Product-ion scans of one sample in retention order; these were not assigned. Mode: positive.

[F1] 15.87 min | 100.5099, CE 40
59.061	26
60.045	100

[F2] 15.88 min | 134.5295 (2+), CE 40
90.001	51
91.001	31
99.006	100
100.006	61
101.509	30
102.508	16
108.011	12
119.957	18
121.957	12
137.967	18

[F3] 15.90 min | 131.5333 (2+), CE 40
88.004	60
89.002	15
97.010	100
98.007	26
99.512	24
106.015	14
108.517	13
115.964	22
116.972	9
133.975	15

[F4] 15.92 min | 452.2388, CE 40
59.032	20
61.011	16
75.026	8
77.042	93
79.021	26
86.096	7
91.058	36
93.037	52
100.058	8
452.241	100

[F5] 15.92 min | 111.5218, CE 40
88.004	55
89.002	33
97.009	100
98.007	54
107.013	5

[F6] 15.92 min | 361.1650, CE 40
57.902	45
70.948	52
92.077	100
138.855	49
143.001	57
167.001	69
169.127	56
178.224	58

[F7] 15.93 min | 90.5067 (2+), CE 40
58.684	91
61.903	85
64.875	85
71.593	100
97.936	80
129.157	99

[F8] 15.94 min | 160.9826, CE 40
120.055	100
128.980	64
134.070	58

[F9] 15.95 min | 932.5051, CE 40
86.096	18
104.107	100
305.981	68
394.208	12
932.510	30

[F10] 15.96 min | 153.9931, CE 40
89.002	72
90.001	19
98.007	100
99.006	32
101.012	9
107.012	13
112.018	15
117.959	27
118.967	9
135.970	14

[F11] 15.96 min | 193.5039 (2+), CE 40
54.448	14
61.777	14
70.364	15
75.986	14
94.555	17
111.469	14
125.964	16
135.044	100
143.973	19
158.155	15

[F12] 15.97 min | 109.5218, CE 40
65.992	3
68.049	4
69.045	13
71.940	9
74.998	34
84.003	22
86.007	7
87.004	100
96.010	20
98.013	11

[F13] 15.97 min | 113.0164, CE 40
56.890	6
89.002	44
90.001	12
98.007	100
99.006	27
107.013	12
108.011	7

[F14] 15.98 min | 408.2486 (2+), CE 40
57.070	29
86.097	100
89.060	45
125.000	38
184.073	56
189.005	38
391.344	32
471.816	29
478.330	53
680.613	29

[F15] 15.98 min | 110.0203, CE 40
87.004	80
88.004	60
96.009	11
97.009	100
106.015	15

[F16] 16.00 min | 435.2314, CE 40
59.031	24
61.011	21
73.047	11
75.026	19
77.042	100
79.021	31
86.096	11
91.058	56
93.037	65
411.215	13

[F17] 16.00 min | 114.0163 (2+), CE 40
71.029	18
73.076	15
74.060	20
83.060	54
90.001	46
91.001	50
91.503	11
99.006	100
100.006	47
121.957	12

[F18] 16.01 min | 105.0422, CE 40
58.065	10
60.081	8
64.016	100
96.044	12
105.045	82

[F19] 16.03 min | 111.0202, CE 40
87.004	8
88.004	60
97.010	100
98.007	27
106.015	12

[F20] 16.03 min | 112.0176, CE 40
79.031	12
88.004	12
89.002	52
97.009	72
98.007	100

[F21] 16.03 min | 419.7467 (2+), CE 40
71.073	12
86.097	100
92.083	11
125.000	23
140.984	12
155.001	9
163.016	12
184.074	33
189.006	10
478.328	48

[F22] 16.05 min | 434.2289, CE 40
59.031	25
61.011	24
73.047	11
75.026	26
77.042	100
79.021	30
86.097	12
91.058	55
93.037	63
411.214	18

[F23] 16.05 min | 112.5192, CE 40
58.070	7
83.061	12
89.002	61
90.001	6
91.946	6
98.007	100
99.006	8

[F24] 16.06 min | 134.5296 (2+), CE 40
90.001	67
91.000	39
99.006	100
100.006	76
101.509	30
102.508	17
108.011	17
119.957	23
120.965	13
137.967	19

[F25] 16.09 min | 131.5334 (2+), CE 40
88.004	65
89.002	15
97.010	100
98.007	27
99.512	25
106.015	15
108.517	14
115.964	22
116.972	9
133.974	15

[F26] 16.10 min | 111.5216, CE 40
57.935	8
64.989	6
88.004	76
89.002	15
97.010	100
98.007	41
106.015	12
107.013	9

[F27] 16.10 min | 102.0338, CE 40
59.061	26
60.045	100
61.040	7
61.048	5

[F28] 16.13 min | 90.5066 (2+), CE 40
54.589	64
67.468	100
73.074	68
104.329	74
114.773	79
138.341	90
155.005	77

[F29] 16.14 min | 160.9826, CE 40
50.970	44
58.048	43
93.950	39
120.056	100
132.990	46

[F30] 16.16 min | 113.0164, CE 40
78.961	12
89.002	61
98.007	100
99.006	58

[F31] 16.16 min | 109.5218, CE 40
65.992	7
68.049	4
69.045	19
71.940	7
72.937	3
74.998	34
84.003	20
87.004	100
96.009	22
98.013	13

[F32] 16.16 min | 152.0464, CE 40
88.004	83
89.002	20
97.010	100
98.007	27
106.015	11
111.020	15
115.964	23
116.972	9
117.959	6
133.975	16

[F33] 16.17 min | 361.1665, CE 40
98.025	80
131.000	96
140.984	100
141.968	79
182.839	79
189.007	100
256.997	89
352.979	85

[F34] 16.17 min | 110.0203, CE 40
74.998	7
84.003	6
87.004	42
88.004	45
96.009	11
97.010	100
106.014	9

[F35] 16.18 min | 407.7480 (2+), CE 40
86.096	100
92.082	41
125.000	32
149.024	31
184.074	75
297.638	20
312.297	19
478.326	34
644.567	22
689.485	19

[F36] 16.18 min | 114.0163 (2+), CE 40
54.034	14
70.065	18
71.029	31
83.061	90
90.000	67
91.001	32
92.084	18
99.006	100
100.006	30
119.957	15

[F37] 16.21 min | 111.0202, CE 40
88.004	79
97.010	100
98.007	15
106.015	15

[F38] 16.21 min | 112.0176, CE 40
88.004	70
89.002	57
92.082	19
97.010	97
98.007	100
107.013	25

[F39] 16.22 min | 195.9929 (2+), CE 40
51.940	37
68.943	26
95.049	23
102.948	60
103.956	24
125.964	33
143.975	22
149.962	24
155.975	100
178.991	37

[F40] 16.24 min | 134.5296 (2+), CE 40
90.001	63
91.001	37
99.006	100
100.006	57
101.508	23
102.509	18
110.514	13
119.957	20
137.967	14
139.967	11

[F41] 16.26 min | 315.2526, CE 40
69.070	54
81.070	83
121.101	57
150.099	50
203.128	100

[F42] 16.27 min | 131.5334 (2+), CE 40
88.004	63
89.002	15
97.010	100
98.007	30
99.512	24
106.015	18
108.517	13
115.964	19
116.972	9
133.975	13

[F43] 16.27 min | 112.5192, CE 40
83.060	10
89.002	45
90.001	11
97.099	7
98.007	100
99.006	14
107.013	7

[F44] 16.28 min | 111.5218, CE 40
88.004	85
89.002	41
97.009	100
98.007	64
106.015	14

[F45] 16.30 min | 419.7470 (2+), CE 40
69.070	11
71.086	10
86.097	100
125.000	37
131.000	11
140.984	14
163.015	17
184.073	42
189.006	12
478.326	51

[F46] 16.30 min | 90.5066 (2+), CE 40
59.175	83
83.254	88
84.118	75
138.773	100
168.900	84
169.389	81

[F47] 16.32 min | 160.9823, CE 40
61.947	76
80.031	93
92.083	83
112.028	100

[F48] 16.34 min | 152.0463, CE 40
88.004	89
89.002	21
97.010	100
98.007	27
106.015	11
111.020	13
115.964	27
116.972	10
117.959	6
133.975	18

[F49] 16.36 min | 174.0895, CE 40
62.910	24
92.037	50
92.903	31
107.059	27
116.990	26
133.064	83
151.940	100
171.198	31
174.090	41

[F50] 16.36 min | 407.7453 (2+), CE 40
59.617	14
62.045	14
78.813	14
86.096	100
115.406	17
125.000	34
142.223	15
150.706	15
184.073	78
478.325	21

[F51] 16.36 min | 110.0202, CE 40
71.940	7
74.998	7
87.004	52
88.004	63
96.010	12
97.010	100
106.015	11

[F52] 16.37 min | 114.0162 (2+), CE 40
71.029	16
74.060	21
80.034	16
83.061	65
90.001	91
91.001	51
99.006	100
100.006	69
121.966	14
137.968	16

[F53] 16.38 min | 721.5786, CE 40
86.096	45
125.000	28
184.073	100
220.027	21
397.274	30
650.192	19
721.570	85

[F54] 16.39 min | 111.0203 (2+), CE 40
87.004	5
88.004	67
89.002	7
97.010	100
98.007	8
99.512	5
106.015	9
115.964	29
116.972	7
133.975	10

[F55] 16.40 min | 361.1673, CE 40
59.757	79
67.393	84
99.622	79
140.984	100
216.893	85
228.407	90
247.160	86
251.668	91

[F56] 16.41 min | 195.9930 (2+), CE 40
68.943	28
85.946	26
102.949	72
118.943	22
125.964	27
143.975	34
149.962	33
155.975	100
178.991	29
355.484	23

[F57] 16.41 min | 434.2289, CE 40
59.031	25
61.011	26
73.047	12
75.026	24
77.042	100
79.021	28
86.096	14
91.057	61
93.037	63
411.213	20

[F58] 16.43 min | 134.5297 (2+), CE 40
90.001	55
91.001	30
99.006	100
100.006	51
101.509	25
102.509	16
108.011	14
110.514	14
119.957	20
137.968	18

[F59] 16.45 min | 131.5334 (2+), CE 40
88.004	60
89.002	16
97.010	100
98.007	27
99.512	23
106.015	14
108.518	12
115.964	21
116.972	8
133.974	14

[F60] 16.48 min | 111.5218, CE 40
62.072	5
88.004	65
89.002	23
97.010	100
98.007	34
106.015	6

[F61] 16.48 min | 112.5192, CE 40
83.060	11
89.002	88
90.001	7
98.007	100
99.006	10
107.013	16

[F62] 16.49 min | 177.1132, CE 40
94.899	65
118.086	64
148.087	91
177.114	100

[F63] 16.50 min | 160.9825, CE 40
119.060	77
120.055	71
132.991	100

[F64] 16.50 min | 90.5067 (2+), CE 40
51.835	88
58.767	100
84.098	94
107.934	94
135.769	95
153.673	91
173.880	99

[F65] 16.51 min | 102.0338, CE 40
59.061	27
60.045	100
61.040	8
61.048	6

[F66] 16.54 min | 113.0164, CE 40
83.060	21
89.002	38
90.001	11
98.007	100
99.006	16

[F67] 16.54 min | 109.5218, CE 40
65.992	3
68.050	3
69.045	13
71.940	12
72.937	5
74.998	27
84.003	20
87.004	100
96.009	22
98.014	8

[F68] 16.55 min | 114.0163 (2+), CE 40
71.029	34
83.060	94
90.001	56
91.000	40
92.076	32
99.006	100
100.006	54
119.957	17
121.966	13
137.967	14

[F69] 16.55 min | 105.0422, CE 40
58.065	7
64.016	100
105.045	81

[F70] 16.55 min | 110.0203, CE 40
77.999	9
84.002	10
87.004	65
88.004	82
90.906	8
92.082	9
96.010	9
97.010	100
104.971	10
106.015	12

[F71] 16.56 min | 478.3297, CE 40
71.073	40
72.047	17
86.096	97
98.984	19
163.016	29
435.321	19
456.523	25
478.326	100

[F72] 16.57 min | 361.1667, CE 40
140.985	100
173.909	61
264.934	66
340.942	58

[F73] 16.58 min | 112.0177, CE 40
70.082	11
88.004	59
89.002	70
97.010	82
98.007	100
107.013	17

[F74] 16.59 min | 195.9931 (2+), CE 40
51.940	20
68.943	19
81.787	17
85.945	18
102.948	35
118.532	18
125.964	25
143.975	35
149.962	25
155.974	100

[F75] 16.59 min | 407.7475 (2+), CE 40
71.073	16
86.097	100
125.000	26
139.732	16
145.404	15
174.990	24
184.074	64
189.007	24
478.332	31
544.829	15

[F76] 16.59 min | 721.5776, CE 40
84.945	22
84.951	20
86.097	83
86.862	18
109.880	19
125.000	25
184.073	100
358.915	23
397.274	77
721.571	93

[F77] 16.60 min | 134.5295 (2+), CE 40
90.001	63
91.001	34
99.006	100
100.006	59
101.509	35
102.508	19
108.011	13
110.514	13
119.957	17
137.967	13

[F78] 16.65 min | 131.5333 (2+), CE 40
88.004	59
89.002	16
97.010	100
98.007	26
99.512	26
106.015	17
108.517	14
115.964	22
116.972	8
133.974	14

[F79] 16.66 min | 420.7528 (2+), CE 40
71.073	18
86.097	100
102.092	11
125.000	35
140.984	13
143.001	15
163.016	15
184.073	49
478.326	37
504.342	12

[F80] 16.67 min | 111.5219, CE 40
88.004	58
89.002	19
97.009	100
98.007	63

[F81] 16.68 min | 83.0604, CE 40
56.050	17
83.061	100

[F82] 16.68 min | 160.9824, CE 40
92.083	100
120.056	85
134.071	58

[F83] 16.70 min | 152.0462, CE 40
88.004	73
89.002	19
97.010	100
98.007	24
106.015	11
111.020	18
115.964	26
116.972	9
117.959	6
133.975	18

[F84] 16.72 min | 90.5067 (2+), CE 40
53.919	76
53.921	100
63.945	86
65.800	92
72.539	82
73.140	75
78.211	82
92.202	94
118.166	81
178.854	85

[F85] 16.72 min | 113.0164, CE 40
74.951	12
89.002	54
89.968	12
90.001	13
98.007	100
99.006	16

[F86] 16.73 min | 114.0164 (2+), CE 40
71.029	79
74.060	82
83.061	22
90.001	88
91.001	100
99.006	80
100.006	82
119.957	22
121.966	23
137.967	24

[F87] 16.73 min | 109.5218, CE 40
69.045	9
71.940	7
72.937	4
74.998	23
77.999	4
84.003	17
87.004	100
90.947	3
96.009	26
98.014	15

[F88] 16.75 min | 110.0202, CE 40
74.998	8
84.003	9
87.004	100
88.004	76
96.009	18
97.010	91
106.015	9

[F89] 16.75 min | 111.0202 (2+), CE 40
61.518	13
77.992	12
88.004	65
97.010	100
99.512	23
108.517	16
115.964	21
116.972	19
133.904	11
210.424	11

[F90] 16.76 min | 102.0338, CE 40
59.061	14
60.045	100
61.040	5
61.048	5

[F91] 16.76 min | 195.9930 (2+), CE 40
51.940	22
68.943	26
102.948	28
113.964	19
125.964	28
143.975	23
155.974	100
167.972	20
172.976	22
178.991	69

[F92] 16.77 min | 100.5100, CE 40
59.061	15
60.045	100

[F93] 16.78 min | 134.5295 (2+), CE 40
90.001	56
91.000	34
99.006	100
100.006	49
101.509	33
102.508	19
108.012	12
110.514	15
119.957	19
137.967	17

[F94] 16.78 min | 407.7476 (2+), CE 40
57.070	11
71.073	13
86.097	100
125.000	21
131.000	11
163.015	13
184.073	55
189.006	18
478.326	46
479.333	14

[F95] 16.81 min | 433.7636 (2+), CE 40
77.042	100
79.021	28
86.096	92
91.057	69
93.037	69
125.000	31
163.016	29
184.074	44
411.214	47
506.363	62

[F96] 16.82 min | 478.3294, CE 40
55.018	25
57.070	24
86.097	100
125.000	37
478.326	90

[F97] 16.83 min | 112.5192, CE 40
84.114	13
89.002	63
98.007	100
99.006	12
107.012	13

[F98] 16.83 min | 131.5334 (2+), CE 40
88.004	63
89.002	14
97.010	100
98.007	23
99.512	34
106.015	17
108.517	18
115.964	22
116.972	8
133.975	15

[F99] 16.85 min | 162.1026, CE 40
121.051	10
122.072	12
132.991	19
162.102	100

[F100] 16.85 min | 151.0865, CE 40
88.004	68
89.002	81
97.010	72
98.007	100
111.020	16
112.018	25
115.964	21
117.959	26
133.975	14
135.970	17

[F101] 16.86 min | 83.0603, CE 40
83.060	100

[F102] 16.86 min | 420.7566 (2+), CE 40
86.096	100
95.086	16
125.000	61
140.985	18
155.000	16
184.073	60
189.005	20
370.264	16
478.327	49
504.346	19

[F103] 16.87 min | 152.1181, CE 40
88.004	94
89.002	28
97.010	100
98.007	34
106.015	9
111.020	28
112.018	10
115.964	29
116.972	10
133.974	17

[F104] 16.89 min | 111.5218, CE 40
56.042	14
88.004	68
97.010	100
98.007	61

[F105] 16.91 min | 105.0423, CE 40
52.607	3
53.652	3
64.016	100
72.625	3
91.813	2
105.045	14

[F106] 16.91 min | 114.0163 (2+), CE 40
71.029	52
74.060	100
80.034	22
90.001	18
91.001	48
99.006	68
100.006	23
101.509	13
165.782	14
189.919	13

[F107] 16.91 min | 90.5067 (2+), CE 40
63.372	83
72.081	87
86.418	100
99.815	88
105.053	100
131.712	84
133.660	86

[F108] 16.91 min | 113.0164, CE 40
57.281	21
65.373	22
89.002	21
98.007	100

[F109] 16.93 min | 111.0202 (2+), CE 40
71.881	12
75.388	14
88.004	100
88.503	27
97.010	90
106.015	19
115.965	13
117.960	14
133.974	13
220.055	13

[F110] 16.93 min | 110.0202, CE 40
69.045	10
74.998	17
84.003	10
87.004	100
88.004	56
92.082	4
96.009	33
97.010	76
98.013	14
106.015	11

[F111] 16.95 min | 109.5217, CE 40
69.045	10
71.940	4
74.998	20
77.999	4
84.003	15
86.007	3
87.004	100
96.009	22
98.014	15

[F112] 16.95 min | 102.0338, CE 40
59.061	11
60.045	100
61.040	4
61.048	5

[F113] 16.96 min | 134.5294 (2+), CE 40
90.001	53
91.001	32
99.006	100
100.006	59
101.509	34
102.508	28
108.011	17
110.514	20
119.957	21
137.968	15

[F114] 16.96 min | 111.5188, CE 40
80.881	15
88.004	72
89.002	30
97.010	100
98.007	64

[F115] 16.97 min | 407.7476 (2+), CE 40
57.070	13
71.073	32
86.096	100
98.985	11
125.000	31
131.000	12
163.015	13
184.073	39
189.005	34
478.330	41

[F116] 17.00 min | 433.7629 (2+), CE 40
77.042	96
79.021	39
86.097	100
91.058	71
93.037	58
125.000	40
140.984	24
184.073	44
411.215	40
506.359	71

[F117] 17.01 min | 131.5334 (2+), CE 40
56.194	82
76.626	78
88.035	83
144.927	100
149.496	92
237.107	100

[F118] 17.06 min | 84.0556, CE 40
56.050	39
84.056	100

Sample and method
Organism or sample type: Canis lupus familiaris
MS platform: Thermo Q Exactive Orbitrap
Material: serum
Run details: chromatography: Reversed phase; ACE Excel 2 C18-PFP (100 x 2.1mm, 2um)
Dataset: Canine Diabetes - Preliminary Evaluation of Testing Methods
